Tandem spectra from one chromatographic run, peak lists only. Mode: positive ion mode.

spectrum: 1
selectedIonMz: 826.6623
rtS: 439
productMz: [114.0678, 124.0576, 124.9717, 146.9535, 165.0899, 166.0714, 184.0509, 185.0561, 190.1136, 217.9953, 297.0865, 334.1554, 392.1625, 448.2271, 464.2993, 823.6407, 824.6536, 826.6716]
height: [64, 94, 62, 73, 145, 273, 999, 166, 57, 63, 58, 107, 67, 74, 85, 60, 143, 141]

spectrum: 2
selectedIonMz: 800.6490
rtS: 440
productMz: [117.0632, 124.0590, 124.9653, 139.0586, 145.9693, 149.8781, 184.0498, 185.0553, 203.1675, 357.7556, 459.2310, 461.2572, 543.0927, 605.5524, 737.5386, 738.5426, 797.6089, 800.6472]
height: [69, 66, 115, 71, 72, 72, 999, 81, 68, 67, 79, 75, 68, 85, 67, 153, 94, 98]

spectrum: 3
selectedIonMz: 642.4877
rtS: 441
productMz: [153.0257, 163.0589, 181.0266, 181.0603, 182.0258, 191.0498, 207.0467, 209.0605, 209.0916, 210.0608, 229.0516, 235.0435, 253.0525, 254.0571, 283.2454, 309.1226, 535.3162, 639.5319]
height: [104, 111, 507, 109, 118, 182, 173, 165, 78, 103, 89, 215, 999, 107, 91, 288, 93, 82]

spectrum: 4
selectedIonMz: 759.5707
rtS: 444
productMz: [97.0435, 101.0726, 130.0688, 147.0894, 149.0614, 184.0499, 188.0434, 209.0184, 209.0644, 292.1366, 297.0810, 337.1251, 475.3038, 586.4055, 647.4446, 756.5353, 757.5382, 759.5715]
height: [149, 138, 140, 149, 154, 698, 158, 158, 140, 152, 143, 136, 145, 140, 198, 181, 314, 999]

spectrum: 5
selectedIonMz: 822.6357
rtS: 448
productMz: [146.9620, 184.0511, 185.0540, 210.0607, 217.0655, 306.1646, 332.1346, 334.1521, 352.1646, 363.1309, 374.1484, 412.8522, 465.2242, 505.2867, 673.8101, 763.5518, 764.5638, 765.5655]
height: [157, 999, 170, 104, 107, 113, 107, 157, 192, 112, 154, 107, 154, 146, 105, 123, 162, 225]

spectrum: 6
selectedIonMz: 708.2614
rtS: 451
productMz: [129.9900, 184.0508, 268.9532, 289.3107, 329.8619, 333.0687, 379.1626, 551.3103, 663.4410, 667.2360, 668.2402, 669.2343, 670.2306, 671.2195, 685.2552, 686.2410, 687.2449, 708.2557]
height: [83, 123, 84, 81, 80, 81, 80, 90, 126, 999, 242, 510, 113, 126, 93, 105, 124, 138]

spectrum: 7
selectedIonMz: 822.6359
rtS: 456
productMz: [117.0591, 134.9812, 146.9523, 170.0673, 184.0508, 185.0562, 193.0497, 226.9280, 319.1443, 352.1663, 393.8567, 463.2155, 465.9637, 669.5461, 763.5569, 765.5869, 819.5657, 822.6321]
height: [75, 77, 126, 85, 999, 122, 77, 93, 83, 136, 74, 94, 84, 75, 135, 91, 76, 206]

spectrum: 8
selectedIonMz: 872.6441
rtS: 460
productMz: [184.0508, 184.0844, 206.1087, 226.9300, 305.9256, 337.0956, 338.0939, 464.9045, 492.2918, 670.6214, 690.5999, 787.5403, 813.5824, 815.5826, 817.6152, 840.5760, 870.7192, 872.6470]
height: [999, 104, 98, 220, 93, 133, 98, 91, 96, 190, 119, 93, 150, 107, 138, 98, 96, 215]

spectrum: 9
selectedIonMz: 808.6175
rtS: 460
productMz: [86.0612, 91.0482, 97.0625, 134.1555, 163.0522, 166.0311, 184.0499, 207.9783, 269.2137, 337.2631, 353.2921, 363.2868, 389.2998, 494.5681, 494.6500, 605.5465, 620.5688, 751.5208]
height: [87, 72, 76, 74, 70, 72, 999, 300, 80, 141, 67, 174, 85, 133, 76, 70, 97, 86]

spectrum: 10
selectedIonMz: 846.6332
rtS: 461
productMz: [86.0557, 124.9770, 143.0593, 184.0496, 185.0568, 200.8508, 226.9394, 243.2009, 296.2805, 516.7642, 524.4888, 565.1287, 605.5535, 660.6700, 787.5632, 789.5857, 791.6059, 846.6356]
height: [88, 100, 89, 999, 115, 106, 110, 97, 94, 95, 83, 110, 135, 85, 82, 146, 168, 156]

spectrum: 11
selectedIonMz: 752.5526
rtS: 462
productMz: [145.9704, 184.0513, 185.0520, 243.9203, 285.2426, 302.1258, 337.2643, 339.2729, 378.8092, 390.2623, 427.1389, 616.7800, 709.3807, 710.3834, 711.3793, 712.3867, 713.3915, 752.5599]
height: [134, 999, 205, 136, 140, 136, 236, 319, 143, 154, 138, 136, 426, 636, 265, 462, 187, 156]

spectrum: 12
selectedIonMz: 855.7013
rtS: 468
productMz: [87.0602, 98.9546, 124.9720, 133.0634, 184.0503, 185.0527, 233.8997, 325.2479, 446.1758, 462.7155, 483.8801, 577.5096, 578.5659, 675.7036, 762.6836, 767.9796, 770.4771, 852.6926]
height: [65, 70, 55, 63, 999, 118, 84, 57, 56, 61, 57, 65, 65, 65, 67, 57, 58, 78]

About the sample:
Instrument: maXis
Preparation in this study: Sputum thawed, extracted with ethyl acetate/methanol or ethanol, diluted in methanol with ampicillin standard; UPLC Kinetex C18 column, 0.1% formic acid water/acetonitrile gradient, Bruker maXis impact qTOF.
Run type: pooled QC
Method: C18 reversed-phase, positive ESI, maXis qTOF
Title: Cross Sectional CF Sputum Samples
